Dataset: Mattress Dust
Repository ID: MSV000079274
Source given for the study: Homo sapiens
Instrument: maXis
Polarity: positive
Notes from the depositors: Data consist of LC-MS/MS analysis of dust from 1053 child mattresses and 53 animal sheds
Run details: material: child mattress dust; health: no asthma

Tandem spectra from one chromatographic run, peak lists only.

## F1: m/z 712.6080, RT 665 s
'199.134': 225
'200.134': 87
'215.128': 400
'216.129': 48
'217.130': 240
'230.140': 229
'272.189': 82
'283.263': 276
'284.264': 87
'307.263': 65
'309.279': 287
'310.279': 78
'311.294': 999
'312.297': 320
'314.231': 82
'328.248': 64
'342.263': 61
'356.280': 54
'454.387': 186
'455.394': 53
'468.406': 55
'496.437': 51
'510.450': 61
'554.478': 117
'555.478': 58
'570.473': 83
'710.630': 247
'712.608': 82

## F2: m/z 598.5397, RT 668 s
'227.198': 63
'255.231': 756
'256.235': 158
'269.247': 517
'270.247': 149
'283.263': 999
'284.266': 235
'285.265': 41
'297.276': 118
'298.283': 60
'311.294': 75
'342.299': 216
'343.299': 54
'370.330': 122
'371.331': 69
'596.562': 230
'598.539': 286

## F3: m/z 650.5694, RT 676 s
'269.249': 255
'281.246': 390
'283.262': 999
'284.266': 131
'295.263': 140
'296.275': 55
'297.279': 391
'298.282': 44
'307.262': 340
'308.267': 69
'309.278': 417
'310.281': 79
'311.293': 190
'321.275': 49
'323.294': 90
'368.314': 92
'370.330': 207
'371.331': 58
'394.333': 94
'395.334': 60
'396.345': 151
'647.497': 360
'648.500': 155
'648.591': 96
'650.567': 535

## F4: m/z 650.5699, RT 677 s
'132.101': 45
'269.248': 337
'281.246': 146
'283.263': 999
'284.266': 128
'295.262': 59
'297.278': 818
'298.279': 48
'307.261': 270
'308.266': 56
'309.276': 242
'310.282': 78
'311.292': 334
'321.277': 78
'368.320': 56
'370.330': 150
'371.341': 43
'394.331': 142
'395.334': 39
'396.348': 73
'573.434': 44
'647.491': 61
'648.497': 39
'648.588': 60
'650.565': 453

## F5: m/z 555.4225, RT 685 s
'228.202': 12
'250.251': 16
'311.293': 33
'355.247': 13
'555.422': 999

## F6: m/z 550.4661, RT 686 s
'171.137': 139
'172.140': 49
'227.200': 999
'228.205': 285

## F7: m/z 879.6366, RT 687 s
'879.635': 999

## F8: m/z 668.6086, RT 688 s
'121.101': 24
'281.247': 124
'282.253': 24
'283.263': 999
'284.267': 237
'285.269': 38
'307.262': 31
'308.265': 42
'309.278': 878
'310.282': 257
'311.290': 238
'312.294': 120
'313.299': 44
'664.615': 22
'665.614': 107
'666.602': 371
'668.609': 87

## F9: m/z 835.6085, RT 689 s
'309.275': 31
'831.659': 28
'835.610': 999

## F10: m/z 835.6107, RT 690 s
'309.277': 36
'831.653': 32
'833.369': 32
'835.610': 999

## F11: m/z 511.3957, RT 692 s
'508.579': 188
'509.583': 132
'511.395': 999

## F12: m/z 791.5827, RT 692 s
'199.132': 21
'283.263': 69
'309.279': 40
'787.641': 17
'789.327': 20
'791.584': 999

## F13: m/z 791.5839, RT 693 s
'283.264': 53
'788.615': 31
'791.583': 999

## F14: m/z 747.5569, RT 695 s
'147.102': 18
'745.535': 20
'747.557': 999

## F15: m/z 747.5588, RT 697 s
'309.274': 60
'744.525': 27
'747.557': 999

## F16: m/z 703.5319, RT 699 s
'307.268': 18
'309.279': 156
'310.284': 23
'311.295': 44
'323.295': 14
'703.533': 999

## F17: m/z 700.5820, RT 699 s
'103.074': 177
'133.087': 125
'147.103': 120
'177.112': 60
'283.262': 51
'309.278': 381
'310.282': 823
'311.288': 796
'312.296': 999
'313.300': 622
'314.303': 178
'696.637': 219
'697.642': 563
'698.576': 127
'698.645': 162

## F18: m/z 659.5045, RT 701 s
'135.117': 19
'283.264': 22
'284.262': 16
'307.262': 146
'308.271': 20
'309.279': 225
'310.282': 22
'311.294': 179
'312.294': 20
'339.285': 42
'657.488': 28
'659.505': 999

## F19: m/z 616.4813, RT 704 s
'283.256': 70
'613.459': 306
'614.467': 227
'616.484': 999

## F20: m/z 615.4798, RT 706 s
'255.231': 91
'256.234': 88
'283.261': 186
'284.265': 45
'311.296': 60
'612.571': 44
'613.460': 124
'613.556': 51
'615.480': 999

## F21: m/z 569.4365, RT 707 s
'297.187': 38
'569.438': 999

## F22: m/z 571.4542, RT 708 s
'283.264': 29
'569.439': 240
'571.454': 999

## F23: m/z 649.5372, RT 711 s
'281.247': 46
'283.264': 900
'284.264': 72
'295.263': 129
'297.281': 85
'298.281': 57
'309.279': 999
'310.282': 117
'311.293': 170
'323.295': 143
'370.333': 393
'371.339': 42
'396.346': 394
'397.347': 42
'414.358': 42
'649.538': 296

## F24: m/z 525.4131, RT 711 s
'522.596': 196
'523.601': 213
'525.412': 999

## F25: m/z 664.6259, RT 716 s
'283.263': 24
'309.280': 976
'310.282': 251
'311.296': 999
'312.298': 271
'313.302': 27
'664.624': 517

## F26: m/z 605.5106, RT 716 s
'603.424': 51
'605.510': 999

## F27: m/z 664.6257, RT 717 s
'283.264': 21
'309.280': 987
'310.282': 261
'311.296': 999
'312.298': 310
'313.300': 29
'664.624': 530

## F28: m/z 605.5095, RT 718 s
'311.288': 34
'326.305': 51
'603.442': 47
'605.511': 999

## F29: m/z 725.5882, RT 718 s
'725.589': 999

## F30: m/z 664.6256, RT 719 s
'283.263': 27
'309.280': 957
'310.282': 213
'311.296': 999
'312.298': 242
'313.300': 26
'664.624': 428

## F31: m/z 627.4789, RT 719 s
'255.228': 51
'269.247': 51
'283.261': 341
'284.265': 113
'297.279': 54
'370.331': 99
'627.478': 999

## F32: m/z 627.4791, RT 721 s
'269.241': 103
'283.262': 320
'284.266': 65
'297.275': 70
'311.292': 77
'624.604': 55
'627.480': 999

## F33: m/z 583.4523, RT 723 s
'283.261': 41
'309.283': 42
'311.295': 64
'580.501': 44
'581.501': 37
'583.454': 999

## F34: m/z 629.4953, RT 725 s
'283.263': 117
'626.434': 80
'626.938': 53
'627.425': 60
'627.483': 79
'629.495': 999

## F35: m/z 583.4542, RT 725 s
'311.295': 56
'580.498': 44
'581.498': 41
'583.453': 999

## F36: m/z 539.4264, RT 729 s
'536.609': 60
'539.426': 999

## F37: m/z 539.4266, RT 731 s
'536.613': 60
'537.612': 54
'539.425': 999

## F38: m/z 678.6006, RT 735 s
'171.136': 453
'199.170': 272
'255.230': 124
'269.246': 113
'283.263': 999
'284.264': 219
'297.279': 199
'307.265': 156
'309.276': 274
'310.282': 130
'311.295': 497
'396.349': 99
'678.600': 193

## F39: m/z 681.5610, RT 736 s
'171.137': 290
'172.142': 30
'199.169': 28
'283.262': 303
'284.268': 89
'297.278': 172
'298.279': 50
'309.280': 77
'311.293': 508
'312.296': 110
'396.344': 44
'397.345': 28
'678.593': 30
'681.560': 999

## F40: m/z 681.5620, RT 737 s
'171.138': 87
'172.139': 22
'283.263': 329
'284.267': 74
'297.278': 175
'298.284': 23
'309.279': 57
'311.293': 432
'312.296': 125
'396.352': 21
'678.473': 22
'678.599': 28
'679.528': 22
'679.584': 28
'681.562': 999

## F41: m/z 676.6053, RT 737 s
'255.230': 155
'269.249': 74
'283.262': 999
'284.267': 218
'297.275': 67
'309.280': 140
'311.294': 82
'396.343': 55

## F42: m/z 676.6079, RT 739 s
'255.233': 132
'256.235': 55
'269.248': 82
'283.262': 999
'284.265': 307
'307.260': 64
'309.278': 207
'396.348': 94

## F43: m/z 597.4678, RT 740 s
'281.243': 40
'594.513': 55
'595.448': 35
'595.505': 62
'597.470': 999

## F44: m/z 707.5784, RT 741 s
'309.278': 60
'707.578': 999

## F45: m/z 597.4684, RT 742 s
'281.243': 49
'594.513': 55
'595.451': 30
'595.518': 35
'597.469': 999

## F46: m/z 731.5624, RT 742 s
'729.524': 49
'731.564': 999

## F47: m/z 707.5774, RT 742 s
'309.280': 98
'310.284': 44
'311.293': 74
'707.579': 999

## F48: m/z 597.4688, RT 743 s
'594.512': 60
'595.451': 21
'595.524': 29
'597.469': 999

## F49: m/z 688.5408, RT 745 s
'309.274': 123
'311.290': 120
'335.290': 76
'337.306': 47
'688.541': 999

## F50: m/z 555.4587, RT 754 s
'309.276': 41
'311.299': 49
'553.441': 116
'555.459': 999

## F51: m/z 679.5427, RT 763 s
'283.262': 899
'284.267': 107
'297.275': 176
'309.279': 79
'311.293': 999
'312.298': 119
'677.537': 63
'679.548': 235
